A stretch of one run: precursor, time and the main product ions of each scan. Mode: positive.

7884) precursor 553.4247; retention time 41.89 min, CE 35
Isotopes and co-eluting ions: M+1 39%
535.3539	100.0;
517.3719	93.8;
499.3969	11.7;
489.5357	4.4;
483.2944	10.0;
475.3798	3.5;
461.3477	5.6;
447.3939	10.2;
443.3687	4.1;
433.4191	4.2;
429.3626	4.5;
425.2919	3.8;
419.3248	4.1;
417.4243	4.3;
411.3368	7.5;
405.4493	4.7;
397.4805	4.8;
391.3320	5.1;
383.3317	8.0;
379.2056	3.9;
369.2988	10.9;
365.3568	3.8;
355.3163	6.0;
351.2747	4.1;
341.2834	4.6;
337.2877	3.8;
327.3546	4.4;
199.2460	3.5

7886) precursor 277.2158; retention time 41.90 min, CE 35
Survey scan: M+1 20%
259.2163	41.3;
241.2098	31.0;
235.1325	19.5;
231.2630	9.6;
221.1725	20.1;
217.1724	8.3;
213.2131	7.5;
207.2181	15.7;
195.1540	20.0;
193.0385	7.9;
185.0991	10.3;
181.2077	11.8;
177.1677	10.7;
175.2000	9.6;
173.0509	9.4;
163.1038	37.5;
161.1015	13.8;
150.1519	8.0;
149.1087	100.0;
147.1301	11.4;
145.1064	7.0;
136.1761	6.9;
135.0945	86.3;
133.0860	7.4;
121.0750	36.6;
109.1156	8.5;
107.0438	19.7;
93.0076	15.6

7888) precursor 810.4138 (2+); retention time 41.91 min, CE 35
1223.5283	3.7;
1222.5774	8.5;
1221.5720	13.7;
1166.5129	5.1;
1165.4458	22.1;
1164.4165	31.1;
1066.4058	7.9;
1065.3965	11.5;
995.3920	3.7;
994.4891	6.5;
801.8027	19.1;
793.4175	8.7;
792.7216	3.7;
788.1645	27.5;
738.0312	8.7;
737.0038	100.0;
736.3025	94.5;
727.6926	6.0;
723.5670	5.2;
722.5988	19.3;
681.5073	4.0;
680.8982	13.2;
680.0615	80.1;
667.1847	4.3;
666.4831	8.7;
665.8528	16.1;
538.3608	4.1;
308.1740	5.3

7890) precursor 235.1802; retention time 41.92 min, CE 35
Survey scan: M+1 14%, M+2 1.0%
166.0942	11.2;
87.1013	54.2;
86.0892	100.0

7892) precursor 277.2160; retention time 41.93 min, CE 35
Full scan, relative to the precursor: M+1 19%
259.2633	49.6;
241.1001	45.8;
235.1753	24.7;
231.0658	16.2;
221.1213	25.0;
217.2128	10.9;
213.1383	9.8;
207.1824	19.0;
199.1550	10.2;
195.0793	24.2;
185.0893	9.6;
181.1707	10.7;
177.1382	15.2;
175.2013	13.5;
173.1209	10.6;
163.1615	48.6;
161.1393	16.6;
159.0995	14.7;
150.1349	10.5;
149.1398	100.0;
147.1329	17.5;
136.1467	9.1;
135.0850	97.1;
121.0878	42.0;
109.0877	9.5;
107.0707	22.3;
95.1198	13.0;
93.0419	20.4

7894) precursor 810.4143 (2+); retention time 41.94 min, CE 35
1222.4884	5.6;
1221.4924	7.7;
1166.4880	3.7;
1165.5403	10.3;
1164.4526	20.2;
1066.4181	4.3;
1065.4320	7.7;
994.4507	4.3;
802.0184	11.6;
801.3731	3.5;
793.2235	5.7;
788.6036	9.5;
787.7791	7.8;
737.6132	20.8;
736.5643	100.0;
728.0488	4.8;
722.6411	10.1;
680.9877	10.6;
680.0494	46.8;
666.0596	12.7

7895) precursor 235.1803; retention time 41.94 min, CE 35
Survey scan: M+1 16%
87.1131	6.3;
86.0496	100.0

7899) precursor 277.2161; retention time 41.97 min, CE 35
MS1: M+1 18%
259.1808	56.2;
241.2053	38.8;
235.1259	22.2;
231.0905	17.7;
221.1895	24.9;
217.2251	13.0;
213.1807	12.3;
207.1147	21.6;
195.0773	25.6;
181.1289	17.7;
177.2047	12.8;
175.1311	16.9;
173.1128	9.3;
165.1216	18.8;
163.0643	38.7;
161.1876	16.1;
159.0947	10.3;
149.1147	100.0;
147.1893	18.2;
145.1423	9.6;
136.1588	10.2;
135.0794	87.3;
133.0771	12.3;
121.0458	46.9;
109.0370	9.8;
107.0798	24.3;
95.1245	13.4;
93.1130	18.8

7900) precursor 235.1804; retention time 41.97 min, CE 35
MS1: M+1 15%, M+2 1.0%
87.0492	5.9;
86.0346	100.0

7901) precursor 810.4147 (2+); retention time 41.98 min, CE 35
1223.5365	4.5;
1222.5320	10.8;
1221.5101	11.1;
1166.4907	6.4;
1165.5172	21.4;
1164.5374	31.4;
1066.4998	9.9;
1065.5155	13.4;
995.4838	4.7;
994.4014	6.8;
802.5134	36.0;
801.8386	62.2;
794.0742	5.4;
789.0145	5.2;
788.1819	22.8;
737.0579	100.0;
736.4447	82.9;
728.5457	3.6;
727.7443	5.4;
723.1939	17.7;
722.3791	8.2;
680.5557	56.9;
679.8138	39.7;
667.0134	4.7;
666.2294	20.5;
456.2000	3.7;
439.1769	3.5;
308.2787	5.2

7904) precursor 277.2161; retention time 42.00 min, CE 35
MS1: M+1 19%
260.2299	11.0;
259.2327	64.6;
241.2415	41.6;
235.1213	21.5;
231.1826	17.1;
221.1625	32.0;
217.1030	12.8;
213.1193	12.6;
207.1340	18.3;
195.1556	20.1;
193.2390	11.1;
181.1320	12.7;
177.1514	14.9;
175.1570	16.5;
173.1546	9.1;
171.1653	10.8;
165.1236	26.0;
163.1701	45.4;
161.1581	20.0;
159.0873	14.4;
150.1909	9.4;
149.1258	100.0;
147.1934	16.9;
135.0518	96.2;
133.1035	9.2;
121.0469	42.9;
109.1323	9.2;
93.0525	19.2

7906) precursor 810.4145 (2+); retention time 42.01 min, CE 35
1223.5498	3.2;
1222.5223	7.7;
1221.4636	7.0;
1166.4711	4.9;
1165.5115	16.6;
1164.4720	15.3;
1066.4531	7.1;
1065.3931	6.6;
995.3908	3.4;
994.4680	3.5;
802.4508	34.7;
801.8212	27.3;
793.2740	4.0;
789.0720	4.0;
788.4184	10.0;
787.8060	3.7;
737.5401	22.5;
736.7023	100.0;
723.4726	5.0;
722.6931	12.3;
681.0764	13.2;
680.1309	50.7;
666.5001	11.2;
665.8634	5.5

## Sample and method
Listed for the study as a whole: Jatropha curcas, blank sample
Mass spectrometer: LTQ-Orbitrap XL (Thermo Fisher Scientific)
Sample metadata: dev stage: stage 2; organism: Jatropha curcas; isolate: KDRI2022_SE15_JC0002
Data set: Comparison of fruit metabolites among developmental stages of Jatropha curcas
